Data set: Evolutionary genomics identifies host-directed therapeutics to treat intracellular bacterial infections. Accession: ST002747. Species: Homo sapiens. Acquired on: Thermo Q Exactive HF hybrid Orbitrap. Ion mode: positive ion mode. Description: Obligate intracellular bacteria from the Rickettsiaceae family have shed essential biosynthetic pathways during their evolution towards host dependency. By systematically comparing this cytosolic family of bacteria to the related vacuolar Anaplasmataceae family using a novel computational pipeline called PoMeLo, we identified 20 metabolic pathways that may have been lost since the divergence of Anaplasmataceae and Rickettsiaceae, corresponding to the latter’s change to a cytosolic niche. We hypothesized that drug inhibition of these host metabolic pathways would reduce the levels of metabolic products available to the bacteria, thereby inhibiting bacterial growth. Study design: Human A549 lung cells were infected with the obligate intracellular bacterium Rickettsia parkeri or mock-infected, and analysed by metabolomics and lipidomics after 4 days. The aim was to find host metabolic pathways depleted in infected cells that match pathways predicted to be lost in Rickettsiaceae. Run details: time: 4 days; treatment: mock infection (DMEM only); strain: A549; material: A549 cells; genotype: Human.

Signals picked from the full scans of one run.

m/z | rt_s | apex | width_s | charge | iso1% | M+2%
195.963 | 66 | 4.2e5 | 2 | - | - | -
282.078 | 66 | 2.5e5 | 2 | - | - | -
227.200 | 66 | 2.5e5 | 3 | - | - | -
369.351 | 66 | 2.0e6 | 2 | 1 | 29 | -
178.035 | 66 | 1.8e6 | 2 | - | - | -
173.165 | 66 | 9.7e5 | 2 | - | - | -
200.164 | 66 | 8.5e5 | 3 | - | - | -
337.125 | 66 | 5.2e5 | 2 | - | - | -
644.317 | 66 | 4.7e5 | 2 | - | - | -
332.207 | 66 | 3.9e5 | 4 | - | - | -
153.091 | 66 | 3.0e5 | 8 | - | - | -
257.174 | 66 | 2.8e5 | 5 | - | - | -
390.136 | 66 | 2.8e5 | 2 | - | - | -
603.290 | 66 | 2.4e5 | 2 | - | - | -
211.133 | 67 | 1.6e6 | 3 | 1 | 14 | -
262.165 | 67 | 1.5e6 | 2 | - | - | -
220.133 | 67 | 1.5e6 | 2 | - | - | -
238.128 | 67 | 1.2e6 | 3 | - | - | -
229.143 | 67 | 1.1e6 | 3 | - | - | -
205.064 | 67 | 1.1e6 | 2 | - | - | -
246.170 | 67 | 1.0e6 | 3 | 1 | 15 | -
227.128 | 67 | 9.7e5 | 4 | - | - | -
169.086 | 67 | 7.1e5 | 3 | - | - | -
221.102 | 67 | 5.4e5 | 3 | - | - | -
247.154 | 67 | 4.6e5 | 2 | - | - | -
245.138 | 67 | 4.5e5 | 2 | - | - | -
274.201 | 67 | 4.0e5 | 3 | - | - | -
334.186 | 67 | 3.8e5 | 4 | - | - | -
101.060 | 67 | 3.7e5 | 10 | - | - | -
290.196 | 67 | 3.4e5 | 4 | - | - | -
282.191 | 67 | 3.3e5 | 5 | - | - | -
265.164 | 67 | 3.0e5 | 5 | - | - | -
194.096 | 67 | 2.6e5 | 4 | - | - | -
172.097 | 67 | 2.4e5 | 4 | - | - | -
80.049 | 67 | 1.5e6 | 9 | - | - | -
280.139 | 67 | 1.4e6 | 2 | - | - | -
413.993 | 67 | 5.9e5 | 3 | - | - | -
263.112 | 67 | 4.9e5 | 2 | - | - | -
182.022 | 67 | 3.8e5 | 15 | - | - | -
235.154 | 67 | 3.3e5 | 3 | - | - | -
171.101 | 67 | 2.3e5 | 4 | - | - | -
268.063 | 67 | 1.5e6 | 2 | 1 | 11 | -
156.138 | 67 | 1.3e6 | 2 | - | - | -
62.795 | 67 | 9.5e5 | 2 | - | - | -
137.000 | 67 | 9.2e5 | 21 | - | - | -
227.164 | 67 | 9.2e5 | 4 | - | - | -
282.154 | 67 | 8.9e5 | 3 | - | - | -
276.144 | 67 | 8.2e5 | 3 | - | - | -
296.243 | 67 | 7.6e5 | 2 | - | - | -
144.102 | 67 | 7.1e5 | 2 | - | - | -
62.796 | 67 | 6.2e5 | 2 | - | - | -
273.167 | 67 | 5.9e5 | 2 | - | - | -
184.989 | 67 | 4.6e5 | 6 | - | - | -
175.133 | 67 | 4.5e5 | 2 | - | - | -
192.138 | 67 | 4.4e5 | 21 | - | - | -
232.154 | 67 | 4.2e5 | 2 | - | - | -
109.076 | 67 | 3.7e5 | 2 | - | - | -
197.117 | 67 | 3.7e5 | 9 | - | - | -
224.149 | 67 | 3.6e5 | 3 | - | - | -
233.175 | 67 | 3.3e5 | 2 | - | - | -
209.153 | 67 | 3.2e5 | 5 | - | - | -
390.205 | 67 | 3.1e5 | 2 | - | - | -
217.107 | 67 | 2.9e5 | 3 | - | - | -
173.117 | 67 | 2.7e5 | 6 | - | - | -
298.222 | 67 | 2.3e5 | 3 | - | - | -
320.170 | 67 | 2.3e5 | 7 | - | - | -
196.159 | 67 | 2.2e5 | 7 | - | - | -
191.085 | 68 | 2.6e6 | 2 | - | - | -
324.165 | 68 | 8.6e5 | 2 | - | - | -
258.170 | 68 | 8.3e5 | 2 | - | - | -
183.985 | 68 | 8.0e5 | 27 | - | - | -
146.027 | 68 | 6.9e5 | 2 | - | - | -
241.143 | 68 | 6.1e5 | 3 | - | - | -
87.044 | 68 | 5.2e5 | 3 | - | - | -
193.107 | 68 | 5.2e5 | 2 | - | - | -
216.196 | 68 | 4.9e5 | 2 | - | - | -
85.318 | 68 | 4.6e5 | 2 | - | - | -
252.181 | 68 | 4.0e5 | 3 | - | - | -
215.128 | 68 | 4.0e5 | 5 | - | - | -
148.079 | 68 | 3.8e5 | 2 | - | - | -
262.201 | 68 | 3.2e5 | 2 | - | - | -
144.989 | 68 | 3.0e5 | 12 | - | - | -
85.320 | 68 | 2.9e5 | 2 | - | - | -
196.179 | 68 | 2.8e5 | 13 | - | - | -
155.052 | 68 | 2.6e5 | 2 | - | - | -
183.028 | 68 | 2.6e5 | 9 | - | - | -
151.112 | 68 | 2.3e5 | 9 | - | - | -
324.201 | 68 | 1.1e6 | 3 | - | - | -
359.105 | 68 | 4.2e5 | 2 | - | - | -
201.991 | 68 | 3.5e5 | 15 | - | - | -
152.128 | 69 | 2.5e6 | 2 | - | - | -
196.118 | 69 | 1.4e6 | 2 | - | - | -
278.160 | 69 | 1.4e6 | 3 | - | - | -
89.060 | 69 | 1.1e6 | 2 | - | - | -
73.065 | 69 | 9.6e5 | 2 | - | - | -
252.144 | 69 | 9.4e5 | 2 | - | - | -
235.026 | 69 | 5.0e5 | 2 | - | - | -
130.086 | 69 | 4.1e5 | 3 | - | - | -
169.134 | 69 | 2.8e5 | 2 | - | - | -
280.063 | 69 | 2.4e5 | 3 | - | - | -
